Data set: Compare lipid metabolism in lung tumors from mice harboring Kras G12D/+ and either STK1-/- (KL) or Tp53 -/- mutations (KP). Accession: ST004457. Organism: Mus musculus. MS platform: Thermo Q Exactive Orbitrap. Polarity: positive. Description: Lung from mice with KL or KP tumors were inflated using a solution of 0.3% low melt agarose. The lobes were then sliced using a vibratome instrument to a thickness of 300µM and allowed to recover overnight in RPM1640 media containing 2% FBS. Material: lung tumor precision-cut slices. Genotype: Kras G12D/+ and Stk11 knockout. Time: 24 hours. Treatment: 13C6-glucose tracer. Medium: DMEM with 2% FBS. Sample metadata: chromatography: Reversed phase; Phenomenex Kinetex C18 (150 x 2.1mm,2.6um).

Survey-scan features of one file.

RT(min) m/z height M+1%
1.54 258.110 7.3e7 10
1.54 261.120 4.3e7 6
1.76 408.960 1.1e7 9
1.77 490.963 1.1e7 10
1.79 515.008 2.5e7 13
1.80 597.011 1.2e7 -
1.81 268.998 8.6e7 7
1.81 351.001 1.3e7 10
1.84 283.102 2.6e7 -
1.84 280.092 4.7e7 0
1.84 296.066 2.7e7 -
1.85 433.004 3.0e7 -
1.90 299.076 1.4e7 6
1.93 284.972 1.3e7 -
4.02 266.173 2.2e7 14
4.21 620.364 1.7e7 37
4.22 625.319 9.8e6 35
4.80 282.204 1.2e7 15
4.92 453.369 9.2e6 27
5.18 284.222 2.5e7 18
5.62 365.277 1.4e7 20
5.65 279.232 1.2e7 19
5.66 343.295 1.8e8 21
5.86 301.285 3.1e7 18
5.94 275.258 1.0e7 17
5.95 468.389 9.1e6 26
5.96 460.294 1.4e7 21
5.96 319.284 1.4e7 19
5.96 336.311 1.3e7 19
5.96 380.337 1.1e7 20
5.96 424.363 1.0e7 24
5.96 416.267 9.2e6 19
6.22 399.250 5.1e7 20
6.22 267.172 2.0e7 12
6.28 372.311 9.5e6 22
6.30 468.308 2.9e7 24
6.38 371.327 9.4e7 24
6.38 268.263 1.1e7 18
6.45 730.510 1.1e7 44
6.48 468.308 7.7e7 24
6.64 332.331 1.0e7 25
6.67 329.316 1.8e7 21
6.72 494.324 1.0e8 27
6.75 516.306 1.1e7 26
6.84 520.340 4.7e7 29
6.86 544.340 3.5e7 31
6.87 568.340 2.1e7 33
6.88 487.355 1.1e7 25
6.90 660.468 1.3e7 44
6.96 502.293 1.2e7 28
7.02 568.339 5.8e7 33
7.03 520.340 9.7e7 30
7.03 544.340 7.9e7 31
7.03 523.349 1.7e7 25
7.03 547.349 1.4e7 27
7.03 542.322 1.2e7 29
7.03 566.322 1.0e7 29
7.11 526.292 2.3e7 33
7.11 478.293 9.8e6 23
7.12 400.342 7.2e7 26
7.12 502.292 3.7e7 29
7.14 496.340 3.1e8 26
7.14 499.349 2.9e7 20
7.14 518.321 2.9e7 26
7.26 346.274 3.9e7 24
7.26 351.229 9.6e6 24
7.27 660.468 2.5e7 46
7.27 665.423 1.5e7 43
7.34 496.340 1.1e9 27
7.35 499.348 8.7e7 23
7.40 518.321 5.3e7 26
7.40 522.355 2.0e7 27
7.44 454.293 4.6e7 24
7.44 457.302 1.2e7 19
7.48 674.484 6.2e7 47
7.49 679.439 2.5e7 46
7.52 688.499 9.3e6 43
7.57 352.321 3.6e7 24
7.59 522.355 7.2e7 28
7.59 525.365 1.1e7 23
7.59 544.337 1.1e7 26
7.68 480.308 1.4e7 26
7.69 650.439 1.1e7 34
7.70 688.500 1.6e8 48
7.70 693.454 1.1e8 48
7.70 420.332 5.0e7 24
7.71 425.287 1.4e7 25
7.72 333.240 9.2e6 18
7.76 311.258 3.3e7 22
7.81 480.345 4.6e7 26
7.82 482.360 4.3e7 -
7.82 515.387 1.9e7 28
7.89 483.366 1.6e7 27
7.89 523.360 1.3e7 36
7.90 518.405 2.1e7 37
7.92 438.298 8.6e7 23
7.93 440.313 1.0e7 23
8.01 686.484 1.8e7 47
8.09 524.371 2.9e7 30
8.12 704.494 1.2e7 44
